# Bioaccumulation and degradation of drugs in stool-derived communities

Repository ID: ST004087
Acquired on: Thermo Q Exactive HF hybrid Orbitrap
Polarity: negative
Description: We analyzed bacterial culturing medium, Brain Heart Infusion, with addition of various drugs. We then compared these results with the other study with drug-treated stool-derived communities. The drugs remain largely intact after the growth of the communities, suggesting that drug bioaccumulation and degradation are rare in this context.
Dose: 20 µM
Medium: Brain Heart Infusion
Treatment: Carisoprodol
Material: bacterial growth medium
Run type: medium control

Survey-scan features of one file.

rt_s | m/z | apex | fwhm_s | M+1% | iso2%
149 | 99.925 | 6.5e5 | 3 | - | -
149 | 187.022 | 5.4e5 | 2 | - | -
149 | 252.099 | 3.2e5 | 2 | - | -
149 | 174.926 | 2.7e5 | 2 | - | -
149 | 266.088 | 2.0e5 | 3 | - | -
149 | 261.979 | 1.5e5 | 3 | - | -
150 | 115.896 | 1.6e5 | 2 | - | -
150 | 792.861 | 7.5e5 | 3 | 19 | -
150 | 860.849 | 4.2e5 | 3 | - | -
150 | 758.867 | 3.9e5 | 3 | - | -
150 | 826.855 | 2.8e5 | 3 | - | -
150 | 133.923 | 1.8e5 | 4 | - | -
150 | 84.990 | 1.4e5 | 2 | - | -
151 | 267.060 | 1.3e6 | 2 | 8 | -
151 | 316.041 | 1.1e6 | 2 | - | -
151 | 269.112 | 7.3e5 | 5 | 11 | -
151 | 335.047 | 6.2e5 | 2 | - | -
151 | 384.029 | 4.3e5 | 2 | - | -
151 | 289.081 | 3.5e5 | 2 | - | -
151 | 523.252 | 3.1e5 | 3 | - | -
151 | 337.100 | 3.0e5 | 4 | - | -
151 | 326.125 | 2.4e5 | 4 | - | -
151 | 212.115 | 2.0e5 | 2 | - | -
151 | 289.042 | 1.9e5 | 2 | - | -
151 | 281.112 | 1.9e5 | 3 | - | -
151 | 403.035 | 1.9e5 | 3 | - | -
151 | 394.112 | 1.5e5 | 1 | - | -
151 | 357.068 | 1.4e5 | 2 | - | -
151 | 724.874 | 1.3e6 | 3 | 12 | -
151 | 690.880 | 5.6e5 | 3 | 9 | -
151 | 184.059 | 3.9e5 | 3 | - | -
151 | 452.017 | 2.4e5 | 2 | - | -
151 | 894.841 | 1.9e5 | 2 | - | -
151 | 759.369 | 1.7e5 | 2 | - | -
151 | 112.648 | 1.6e5 | 3 | - | -
151 | 62.240 | 1.4e5 | 3 | - | -
151 | 62.241 | 1.3e5 | 3 | - | -
152 | 102.956 | 3.1e5 | 3 | - | -
152 | 725.375 | 1.4e5 | 3 | - | -
152 | 228.049 | 2.2e5 | 3 | - | -
152 | 691.381 | 1.6e5 | 3 | - | -
152 | 367.110 | 1.6e5 | 3 | - | -
152 | 160.061 | 1.1e6 | 5 | - | -
152 | 323.084 | 6.0e5 | 3 | - | -
152 | 299.123 | 5.3e5 | 4 | - | -
152 | 391.071 | 3.0e5 | 2 | - | -
152 | 215.997 | 2.0e5 | 3 | - | -
152 | 495.190 | 1.9e5 | 3 | - | -
152 | 287.068 | 1.4e5 | 3 | - | -
152 | 353.094 | 1.4e5 | 3 | - | -
152 | 553.231 | 1.3e5 | 4 | - | -
153 | 331.998 | 1.5e6 | 3 | - | -
153 | 116.920 | 1.0e6 | 7 | - | -
153 | 101.933 | 8.2e5 | 7 | - | -
153 | 467.972 | 7.6e5 | 2 | - | -
153 | 173.926 | 7.3e5 | 4 | - | -
153 | 473.208 | 6.2e5 | 3 | 24 | -
153 | 535.960 | 6.0e5 | 2 | - | -
153 | 145.923 | 5.3e5 | 4 | - | -
153 | 475.182 | 5.2e5 | 2 | - | -
153 | 113.925 | 4.3e5 | 2 | - | -
153 | 98.938 | 4.1e5 | 4 | - | -
153 | 603.948 | 3.9e5 | 2 | - | -
153 | 272.162 | 3.8e5 | 3 | - | -
153 | 117.918 | 3.0e5 | 4 | - | -
153 | 671.936 | 2.5e5 | 2 | - | -
153 | 156.077 | 2.3e5 | 2 | - | -
153 | 102.931 | 2.1e5 | 5 | - | -
153 | 489.236 | 1.7e5 | 3 | - | -
153 | 360.128 | 1.6e5 | 3 | - | -
153 | 543.169 | 1.5e5 | 2 | - | -
153 | 146.921 | 1.3e5 | 5 | - | -
153 | 399.985 | 1.2e6 | 2 | 12 | -
153 | 201.981 | 3.2e5 | 2 | - | -
153 | 297.071 | 2.3e5 | 3 | - | -
153 | 270.146 | 1.6e5 | 2 | - | -
153 | 521.187 | 1.5e5 | 2 | - | -
154 | 227.077 | 1.1e6 | 2 | - | -
154 | 443.178 | 3.7e5 | 4 | - | -
154 | 223.084 | 3.6e5 | 4 | - | -
154 | 483.022 | 3.2e5 | 2 | - | -
154 | 551.011 | 2.2e5 | 2 | - | -
154 | 209.066 | 2.0e5 | 2 | - | -
154 | 219.081 | 1.5e6 | 3 | - | -
154 | 299.098 | 1.5e6 | 2 | - | -
154 | 124.007 | 1.1e6 | 2 | - | -
154 | 411.199 | 1.1e6 | 2 | - | -
154 | 381.188 | 1.0e6 | 2 | - | -
154 | 499.205 | 7.5e5 | 2 | - | -
154 | 415.035 | 5.6e5 | 2 | - | -
154 | 399.144 | 5.0e5 | 1 | - | -
154 | 370.162 | 3.7e5 | 3 | - | -
154 | 316.188 | 3.6e5 | 3 | - | -
154 | 143.118 | 2.9e5 | 2 | - | -
154 | 95.013 | 2.7e5 | 3 | - | -
154 | 626.317 | 2.4e5 | 2 | - | -
154 | 369.188 | 2.2e5 | 2 | - | -
154 | 287.034 | 2.0e5 | 2 | - | -
154 | 256.094 | 2.0e5 | 2 | - | -
154 | 372.214 | 1.7e5 | 2 | - | -
